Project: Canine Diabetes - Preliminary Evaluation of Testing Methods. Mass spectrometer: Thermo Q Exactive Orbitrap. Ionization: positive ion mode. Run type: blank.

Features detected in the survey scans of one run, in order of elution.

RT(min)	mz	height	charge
0.59	80.9925	1.5e5	-
0.59	93.9841	1.4e5	-
0.59	251.9761	1.4e5	-
0.59	100.5291	1.3e5	-
0.59	271.9158	1.3e5	-
0.59	73.5318	1.2e5	-
0.59	89.4652	1.2e5	-
0.59	255.9438	1.2e5	-
0.59	116.5282	1.2e5	-
0.59	117.9456	1.1e5	-
0.59	109.0284	1.1e5	-
0.59	192.9396	1.1e5	-
0.59	210.9863	1.0e5	-
0.59	185.9741	9.9e4	-
0.59	106.9631	9.6e4	-
0.59	206.0223	9.3e4	-
0.59	111.5407	9.2e4	-
0.59	164.0401	8.9e4	-
0.59	181.9025	8.6e4	-
0.59	154.9666	8.3e4	-
0.59	249.9381	8.2e4	-
0.59	100.5099	7.9e4	-
0.59	146.9801	5.4e5	-
0.59	139.9631	5.1e5	-
0.59	233.9659	4.4e5	-
0.59	199.9963	3.9e5	-
0.59	91.0243	2.9e5	-
0.59	97.5337	2.0e5	-
0.59	91.5238	2.0e5	-
0.59	100.9315	1.4e5	-
0.59	195.9678	1.3e5	-
0.59	104.0304	1.2e5	-
0.59	119.4856	1.1e5	-
0.59	103.9553	1.0e5	-
0.59	142.9773	1.0e5	-
0.59	226.9527	1.0e5	-
0.59	105.9628	1.0e5	-
0.59	171.0063	9.5e4	-
0.59	107.5229	9.2e4	-
0.59	154.4967	8.7e4	-
0.59	273.9537	7.5e4	-
0.59	148.9530	2.5e5	-
0.59	189.9793	2.1e5	-
0.59	164.0238	1.9e5	-
0.59	122.9977	1.8e5	-
0.59	123.9642	1.6e5	-
0.59	136.9946	1.4e5	-
0.59	188.9783	1.2e5	-
0.59	102.5181	1.0e5	-
0.59	177.9573	1.0e5	-
0.59	154.0087	8.8e4	-
0.59	156.9655	8.3e4	-
0.59	191.9765	7.6e4	-
0.59	136.0755	7.5e4	-
0.59	134.9576	7.2e4	-
0.60	88.5208	1.1e5	-
0.60	107.9504	1.0e5	-
0.60	252.9727	9.7e4	-
0.60	160.9722	1.4e5	-
0.60	114.5308	9.9e4	-
0.60	187.9986	9.4e4	-
0.60	93.0699	7.8e4	-
0.60	153.9555	1.3e5	-
0.60	193.9885	7.6e4	-
0.60	199.2050	7.3e4	-
0.61	135.9452	2.9e5	-
0.61	163.9400	9.5e4	-
0.62	94.0651	7.6e4	-
0.62	133.0968	9.7e4	-
0.63	201.9917	9.3e4	-
0.64	195.0990	3.0e5	-
0.64	151.0727	5.8e5	-
0.64	153.0519	5.2e5	-
0.64	181.0832	4.3e5	-
0.64	137.0571	3.3e5	-
0.64	193.0832	2.9e5	-
0.64	124.0365	2.7e5	-
0.64	193.9733	1.6e5	-
0.64	138.0524	1.4e5	-
0.64	171.0634	1.3e5	-
0.64	82.9448	1.0e5	-
0.64	198.9566	9.7e4	-
0.64	237.1458	9.6e4	-
0.64	209.9455	8.8e4	-
0.64	124.0743	8.6e4	-
0.64	209.1528	7.3e4	-
0.64	211.9839	6.9e4	-
0.64	179.1039	5.3e5	1
0.64	634.8753	2.0e5	-
0.64	132.9870	1.6e5	-
0.64	164.9297	1.6e5	-
0.64	177.0882	1.4e5	-
0.64	135.0026	1.4e5	-
0.64	218.9194	1.4e5	-
0.64	163.0728	1.2e5	-
0.64	196.9609	1.1e5	-
0.64	195.0626	9.8e4	-
0.64	440.8685	8.9e4	-
0.64	152.0683	8.4e4	-
0.64	147.0025	8.2e4	-
0.64	161.0180	7.5e4	-
0.64	838.8383	7.5e4	-
0.64	125.0319	7.5e4	-
0.64	148.9352	7.0e4	-
0.65	167.0676	4.4e5	-
0.65	216.9221	4.3e5	-
0.65	193.1196	4.0e5	-
0.65	170.9569	4.0e5	-
0.65	498.9004	3.9e5	-
0.65	179.0676	3.6e5	-
0.65	566.8878	3.0e5	-
0.65	139.0362	2.7e5	-
0.65	356.9084	2.7e5	-
0.65	165.0520	2.6e5	-
0.65	174.9377	2.5e5	-
0.65	157.0466	2.5e5	-
0.65	134.9663	2.0e5	-
0.65	702.8626	1.8e5	-
0.65	424.8959	1.8e5	-
0.65	310.9119	1.5e5	-
0.65	221.1508	1.5e5	-
0.65	378.8992	1.1e5	-
0.65	181.0468	1.1e5	-
0.65	770.8505	1.0e5	-
0.65	105.0421	9.5e4	-
0.65	492.8835	9.3e4	-
0.65	223.1301	9.0e4	-
0.65	352.8959	8.3e4	-
0.65	118.9715	8.2e4	-
0.65	158.0399	8.1e4	-
0.65	446.8868	7.9e4	-
0.65	235.1299	6.7e4	-
0.65	235.1662	6.7e4	-
0.65	83.0216	4.1e5	-
0.65	236.9063	3.1e5	-
0.65	80.9479	3.0e5	-
0.65	106.9505	2.9e5	-
0.65	304.8935	2.9e5	-
0.65	142.9479	2.3e5	-
0.65	207.1351	2.3e5	-
0.65	207.0988	2.1e5	-
0.65	156.9482	1.9e5	-
0.65	209.1145	1.8e5	-
0.65	168.9191	1.4e5	-
0.65	155.0311	1.2e5	-
0.65	191.1039	1.1e5	-
0.65	209.0780	8.9e4	-
0.65	210.9770	8.1e4	-
0.65	183.0630	7.9e4	-
0.65	201.0731	7.0e4	-
0.67	218.9359	1.5e5	-
0.67	278.9030	9.4e4	-
0.68	166.4650	4.1e5	2
0.68	275.9307	3.2e5	-
0.68	276.9278	2.0e5	-
0.68	412.8747	9.0e4	-
0.68	352.9083	2.3e5	-
0.68	347.8950	1.3e5	-
0.68	271.9239	1.3e5	-
0.68	137.4799	1.3e5	-
0.68	234.9387	1.1e5	-
0.68	148.9876	1.1e5	-
0.68	126.0271	9.1e4	-
0.68	259.9627	7.9e4	-
0.68	299.9506	6.9e4	-
0.68	165.1634	6.7e4	-
0.69	270.9752	4.9e5	-
0.69	258.9243	4.8e5	-
0.69	347.9527	3.4e5	1
0.69	186.9805	3.4e5	-
0.69	372.8814	3.1e5	1
0.69	106.0499	2.6e5	-
0.69	194.9435	2.3e5	-
0.69	319.9163	2.3e5	2
0.69	336.9013	1.8e5	-
0.69	148.4895	1.8e5	-
0.69	233.9325	1.5e5	-
0.69	156.0768	1.4e5	-
0.69	176.4687	1.2e5	-
0.69	252.9493	1.2e5	-
0.69	236.9482	1.0e5	-
0.69	171.0373	9.4e4	-
0.69	277.9252	8.6e4	-
0.69	354.8706	7.6e4	-
0.69	320.9141	6.7e4	-
0.69	280.9279	3.7e5	2
0.69	202.9508	3.6e5	-
0.69	271.9717	3.4e5	-
0.69	295.9048	3.2e5	-
0.69	214.4587	3.2e5	2
0.69	174.9722	3.0e5	-
0.69	145.9867	2.7e5	-
0.69	334.8977	2.5e5	-
0.69	407.9197	2.2e5	1
0.69	296.9015	2.2e5	-
0.69	197.9881	1.5e5	-
0.69	230.9294	1.2e5	-
0.69	157.9928	1.1e5	-
0.69	358.9048	9.8e4	-
0.69	154.4921	9.8e4	-
0.69	253.9456	9.3e4	-
0.69	133.9792	8.7e4	-
0.69	281.9271	8.2e4	-
0.69	254.9096	7.7e4	-
0.69	312.9282	7.7e4	-
0.69	155.0425	7.6e4	-
0.69	127.4763	2.1e5	-
0.69	99.5123	2.1e5	-
0.69	136.9814	1.9e5	-
0.69	146.4848	1.6e5	-
0.69	262.9173	1.5e5	-
0.69	196.9546	1.4e5	-
0.69	168.5029	1.0e5	-
0.69	96.0444	9.8e4	-
0.69	235.4370	7.0e4	-
0.69	124.0760	6.9e4	-
0.70	234.9512	1.7e5	-
0.70	147.4834	7.3e4	-
0.70	205.4536	2.8e5	2
0.70	104.0705	1.1e5	-
0.70	257.9670	6.8e4	-
0.71	176.9803	2.5e5	-
0.71	199.9961	2.2e5	-
0.71	217.9590	1.4e5	-
0.71	147.0757	8.5e4	-
0.71	236.9366	8.1e4	-
0.71	202.1432	7.1e4	-
0.71	134.0446	2.0e5	-
0.71	106.0862	1.5e5	-
0.71	196.4483	1.5e5	-
0.71	203.0521	1.4e5	-
0.71	174.9842	1.2e5	-
0.71	216.9615	1.1e5	-
0.71	198.0004	1.0e5	-
0.71	177.1342	8.9e4	-
0.72	120.0655	1.0e5	-
0.72	184.9689	1.0e5	-
0.73	122.0601	1.5e5	-
0.73	136.0759	7.5e4	-
0.73	203.0334	1.6e5	-
0.73	160.0965	9.8e4	-
0.73	188.1278	8.3e4	-
0.73	187.0960	6.9e4	-
0.73	188.1641	6.7e4	-
0.74	172.9565	2.1e5	-
0.74	149.9402	1.8e5	-
0.74	174.1122	1.1e5	-
0.74	174.9529	7.4e4	-
0.74	146.0810	7.1e4	-
0.74	131.0450	6.7e4	-
0.74	82.5371	1.7e5	-
0.74	148.0602	1.6e5	-
0.74	110.0201	1.4e5	-
0.74	131.9296	1.1e5	-
0.74	154.9898	9.4e4	-
0.74	111.0202	9.4e4	-
0.74	99.0139	7.2e4	-
0.74	190.1433	6.9e4	-
0.75	120.0766	2.6e5	-
0.75	144.9918	2.2e5	-
0.75	100.5099	7.8e4	-
0.75	121.0719	3.4e5	-
0.75	204.0286	9.8e4	-
0.75	142.9774	8.1e4	-
0.76	137.0598	1.6e5	-
0.76	124.0397	1.5e5	-
0.76	125.0233	1.2e5	-
0.76	150.1123	7.3e4	-
0.76	176.1026	7.0e4	-
0.76	108.0446	7.4e4	-
0.77	95.5229	1.6e5	-
0.78	192.9790	1.0e5	-
0.78	177.0067	2.0e5	-
0.78	104.5282	1.6e5	-
0.78	164.1279	8.1e4	-
0.79	90.0914	1.2e5	-
0.79	193.9886	6.8e4	-
0.80	113.0317	1.2e5	-
0.82	104.1069	1.8e5	-
0.83	135.0438	6.7e4	-
0.86	160.9724	1.2e5	-
0.90	299.2574	7.2e4	-
0.91	90.0914	7.3e4	-
0.94	155.0536	1.6e5	-
0.96	140.0427	2.6e5	-
1.00	116.0820	7.4e4	-
1.02	126.0272	1.8e5	-
1.04	97.5337	9.2e4	-
1.06	80.0495	8.2e4	-
1.09	142.9615	1.1e5	-
1.12	142.9610	1.1e5	-
1.16	142.9619	1.2e5	-
1.20	115.0284	1.2e5	-
1.20	174.9911	6.7e4	-
1.21	142.9615	1.1e5	-
1.26	212.0749	1.3e5	-
1.27	145.0350	2.2e5	-
1.27	102.5354	1.4e5	-
1.27	138.9858	1.1e5	-
1.27	173.0296	7.2e4	-
1.30	137.9867	1.3e5	-
1.30	140.9814	8.2e4	-
1.31	141.9777	1.5e5	-
1.31	158.9717	6.7e4	-
1.31	143.0393	1.1e5	-
1.35	142.9618	1.1e5	-
1.38	266.0171	1.3e5	-
1.39	173.4910	8.5e4	-
1.45	107.0702	1.6e5	-
1.45	124.0968	1.3e5	-
1.47	79.5195	1.3e5	-
1.50	142.9616	1.1e5	-
1.57	104.5233	1.4e5	-
1.58	194.0296	2.4e5	-
1.58	153.0032	1.2e5	-
1.58	188.0401	6.7e4	-
1.58	129.0543	3.4e5	-
1.58	146.0104	2.5e5	-
1.58	143.5077	1.7e5	-
1.58	254.9656	7.7e4	-
1.58	134.5025	4.8e5	-
1.64	199.1047	6.9e4	-
1.72	79.5195	1.4e5	-
1.72	89.0709	1.4e5	-
1.77	130.0498	3.3e5	-
1.81	142.9619	1.1e5	-
1.90	139.0505	9.4e4	-
2.02	142.9619	1.2e5	-
2.04	142.9614	1.1e5	-
2.04	167.0555	6.8e4	-
2.07	142.9617	1.1e5	-
2.11	142.9617	9.6e4	-
2.13	130.0164	7.5e4	-
2.19	132.1018	7.2e4	-
2.22	142.9618	1.1e5	-
2.25	101.0233	8.1e4	-
2.34	142.9617	9.6e4	-
2.40	142.9617	1.1e5	-
2.42	177.0545	6.7e4	-
2.46	142.9616	9.8e4	-
2.50	132.1018	8.4e4	-
2.53	129.0542	2.8e5	-
2.54	142.9620	1.0e5	-
2.59	142.9616	9.7e4	-
2.63	129.0540	2.4e5	-
2.66	142.9620	1.1e5	-
2.66	129.0540	2.2e5	-
2.72	129.0542	2.4e5	-
2.78	129.0540	2.3e5	-
2.78	142.9620	1.0e5	-
2.79	129.0541	2.3e5	-
2.82	129.0540	2.2e5	-
2.83	139.0504	1.3e5	-
2.83	142.9620	9.5e4	-
2.84	129.0534	2.2e5	-
2.88	129.0542	2.5e5	-
2.90	129.0534	2.2e5	-
2.90	142.9616	8.6e4	-
2.92	142.9616	9.3e4	-
2.93	129.0538	2.2e5	-
2.98	142.9620	1.1e5	-
2.98	129.0542	2.1e5	-
3.02	129.0530	2.3e5	-
3.14	129.0542	2.2e5	-
3.15	88.5248	1.4e5	-
3.19	129.0530	2.0e5	-
3.20	79.5195	1.4e5	-
3.22	129.0538	2.1e5	-
3.24	232.9275	7.8e4	-
3.27	142.9620	9.6e4	-
3.29	129.0530	2.1e5	-
3.38	142.9620	1.0e5	-
3.45	129.0532	2.1e5	-
3.54	153.9556	1.4e5	-
3.55	146.9372	1.0e5	-
3.55	102.5182	6.9e4	-
3.58	142.9619	8.6e4	-
3.59	174.9845	7.1e4	-
3.59	79.5195	1.6e5	-
3.59	187.9864	1.1e5	-
3.60	187.9638	1.3e5	-
3.74	142.9619	9.5e4	-
3.78	81.0142	8.2e4	-
3.90	129.0541	2.1e5	-
3.92	142.9621	9.9e4	-
3.95	114.9709	1.0e5	-
3.98	116.9472	7.3e4	-
4.01	163.9400	9.5e4	-
4.04	285.2782	1.2e5	-
4.07	142.9618	9.8e4	-
4.13	104.5233	1.5e5	-
4.13	79.5195	1.4e5	-
4.13	102.0206	9.4e4	-
4.15	118.9626	7.6e4	-
4.22	173.0782	5.9e5	1
4.22	142.9620	1.0e5	-
4.22	168.1226	8.6e4	-
4.22	151.0962	2.2e5	-
4.32	123.0440	3.9e5	-
4.39	142.9619	9.1e4	-
